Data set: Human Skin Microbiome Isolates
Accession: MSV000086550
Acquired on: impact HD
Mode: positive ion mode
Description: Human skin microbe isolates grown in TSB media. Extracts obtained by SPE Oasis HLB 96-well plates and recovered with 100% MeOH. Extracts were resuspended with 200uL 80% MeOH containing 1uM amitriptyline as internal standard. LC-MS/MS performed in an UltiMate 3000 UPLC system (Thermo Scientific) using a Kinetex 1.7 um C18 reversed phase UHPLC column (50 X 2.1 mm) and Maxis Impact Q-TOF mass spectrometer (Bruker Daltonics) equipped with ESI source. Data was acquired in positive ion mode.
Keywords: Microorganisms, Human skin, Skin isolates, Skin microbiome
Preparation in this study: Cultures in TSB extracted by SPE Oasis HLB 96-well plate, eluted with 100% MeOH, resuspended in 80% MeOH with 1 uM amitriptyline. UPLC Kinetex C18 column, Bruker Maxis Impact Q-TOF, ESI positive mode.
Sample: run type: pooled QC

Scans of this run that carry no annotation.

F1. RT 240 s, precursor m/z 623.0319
540.003,100 623.031,83 477.985,39 558.015,33 393.964,25 475.990,23 455.983,21 413.971,16 415.966,14 331.945,13 541.007,10 351.950,9 289.932,7 457.977,7 353.947,5 290.916,5 269.924,5 333.940,5 287.936,5 373.957,5 329.949,5 395.961,4

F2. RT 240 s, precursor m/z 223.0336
207.016,100 208.994,93 148.989,25 208.016,19 112.967,19 167.001,19 210.992,17 190.981,16 73.018,16 169.011,16 130.981,15 191.986,15 142.992,13 210.000,13

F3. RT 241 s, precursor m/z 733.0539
622.027,100 644.013,56 377.008,51 148.992,31 130.979,31 623.033,15 167.004,14 397.020,8 645.017,8 602.018,8 386.015,7 171.057,6 263.126,6 115.012,5 129.081,5 136.056,5 120.057,5 327.987,5 115.061,5 84.018,4 70.036,4 226.140,4

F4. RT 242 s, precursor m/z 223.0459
208.995,100 207.016,58 190.983,54 169.017,11 210.993,10 196.958,8 209.994,7 208.017,7 191.983,7 151.003,6 192.981,6 73.018,6 130.980,5 170.997,4 214.970,4 91.030,4 189.005,3 132.991,3 216.967,3 180.962,2

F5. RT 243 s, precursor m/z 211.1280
154.053,100 138.105,75 70.036,72 98.034,71 211.126,70 183.130,35 114.067,34 86.070,19 153.046,18 112.005,14 71.037,13 130.980,12 72.016,11 194.100,10 166.103,10 98.994,9 127.065,8 167.002,8 134.036,7 109.045,7 135.001,7 126.057,6

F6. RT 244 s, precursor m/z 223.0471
208.996,100 190.983,71 207.016,59 191.985,11 196.958,10 73.019,8 210.993,8 209.998,8 208.017,8 169.014,7 151.002,6 192.984,5 132.991,4 214.971,4 134.971,4 130.977,4 171.009,4 198.940,3 121.011,3 112.965,3 164.964,3 154.995,3

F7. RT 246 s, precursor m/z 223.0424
208.996,100 190.984,83 207.016,63 130.981,33 210.112,21 167.053,20 191.985,20 196.960,19 192.983,16 195.087,14 119.061,14 167.004,13 121.080,13 210.996,13

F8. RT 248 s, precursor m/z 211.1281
154.053,100 70.036,76 138.105,72 211.128,65 98.034,60 183.130,33 114.067,26 86.069,21 72.015,19 112.004,17 184.095,12 194.099,11 110.044,11 153.045,11 148.991,11 155.132,11 92.992,10 127.062,8 155.059,7 166.099,6 125.045,5 83.986,5

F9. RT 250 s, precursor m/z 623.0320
322.095,100 540.004,23 623.031,22 323.098,16 477.985,9 558.016,8 393.964,6 475.990,6 455.983,5 413.971,4 415.966,3 331.945,3 541.008,2 324.101,2 351.952,2

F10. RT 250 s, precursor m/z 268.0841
268.084,100 184.094,89 212.091,62 185.098,10 213.095,5 156.061,4 168.061,2 196.096,2

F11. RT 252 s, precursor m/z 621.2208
322.095,100 540.004,32 323.098,21 477.986,12 558.015,10 393.964,7 475.990,7 455.982,6 415.966,4 413.971,4 331.944,4 541.007,3 351.951,3 324.101,3 289.931,2

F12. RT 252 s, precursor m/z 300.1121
268.084,100 212.091,16 269.087,13 184.094,9 286.096,7 213.094,2

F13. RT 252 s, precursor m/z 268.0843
268.084,100 184.094,99 212.091,69 185.097,12 213.095,7 130.980,4 156.060,4 196.094,4 168.062,2 240.088,2

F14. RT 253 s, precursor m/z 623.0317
540.004,100 623.031,89 322.096,41 477.985,40 558.015,33 393.964,23 475.990,23 455.983,22 413.971,14 415.966,14 331.944,13 351.951,10 541.006,9 289.932,7 323.098,7 457.979,6 353.947,5 395.959,5 290.916,5 291.927,5 269.925,4 373.957,4

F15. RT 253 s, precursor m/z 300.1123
268.084,100 212.091,16 269.087,13 184.094,10 286.095,6 213.093,2

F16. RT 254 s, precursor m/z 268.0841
268.084,100 184.094,92 212.090,63 130.979,20 148.994,13 185.097,11 167.005,9 132.938,5 213.093,5 156.057,4 195.006,4 200.088,4 201.061,4 112.008,4 112.966,4 168.060,4

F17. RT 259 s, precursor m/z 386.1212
229.094,100 231.108,42 386.124,36 230.099,33 215.079,11 148.991,8 130.980,8 157.026,8 320.140,7 155.990,7 108.020,6 305.116,5 202.085,4 232.113,4 110.045,4 217.088,3 172.064,3 125.036,3 129.079,3 353.178,3 106.038,3 293.057,3

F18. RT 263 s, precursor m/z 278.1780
191.068,100 218.093,70 117.046,63 233.117,59 205.083,55 91.027,52 178.060,48 155.065,44 105.044,43 278.178,42 203.068,39 204.075,28 192.072,28 129.047,27 179.066,26 193.084,19 115.030,16 130.978,14 217.083,14 84.054,12 206.089,10 234.119,9

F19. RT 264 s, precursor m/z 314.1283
268.084,100 269.087,13 212.091,11 286.096,6 184.094,5

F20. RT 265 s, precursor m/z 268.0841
268.084,100 184.094,76 212.091,55 185.097,8 213.094,6 196.095,3 156.061,2 240.087,2

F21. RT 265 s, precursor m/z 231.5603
184.095,100 212.090,72 148.991,65 130.979,63 164.962,58 146.952,30 135.003,26 72.908,23 139.007,19 124.996,17 132.944,17 100.965,15

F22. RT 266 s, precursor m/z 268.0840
268.084,100 184.094,88 212.091,62 185.097,11 213.094,7 156.060,3 196.095,3 240.087,2

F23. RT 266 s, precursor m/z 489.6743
342.108,100 328.092,33 333.103,31 314.076,14 268.084,12 489.674,12 343.111,11 319.087,8 329.095,4 334.104,3 388.100,3 305.072,2 344.106,2 269.089,2

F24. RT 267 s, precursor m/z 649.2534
336.112,100 337.115,45 342.108,10 333.103,6 338.118,5 489.674,4 308.079,2 328.092,2 490.176,2

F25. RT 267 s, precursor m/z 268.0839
268.084,100 184.094,87 212.091,63 185.097,10 213.094,7 156.061,3 196.095,3 240.087,2

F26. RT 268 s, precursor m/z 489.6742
342.108,100 328.092,33 333.103,32 314.076,12 268.084,12 489.674,12 343.111,11 319.087,8 334.103,4 329.095,3 388.100,3 344.106,2 305.071,2 269.088,2

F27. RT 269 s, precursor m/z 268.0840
268.084,100 184.094,95 212.091,65 185.098,11 213.094,6 156.060,3 196.094,3 240.087,2

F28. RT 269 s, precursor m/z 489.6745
342.108,100 328.092,38 333.104,27 314.076,14 268.085,14 343.111,11 489.673,8 319.088,8 329.095,4 388.101,4 334.103,3 344.107,3 269.087,2 305.070,2

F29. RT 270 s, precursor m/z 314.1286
268.084,100 212.091,14 269.088,14 184.094,7 286.096,7 213.094,2

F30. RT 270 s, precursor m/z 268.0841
268.084,100 184.094,87 212.091,60 213.093,8 185.098,8 240.088,4 156.060,3 196.094,3 130.979,2 168.061,2 157.066,2
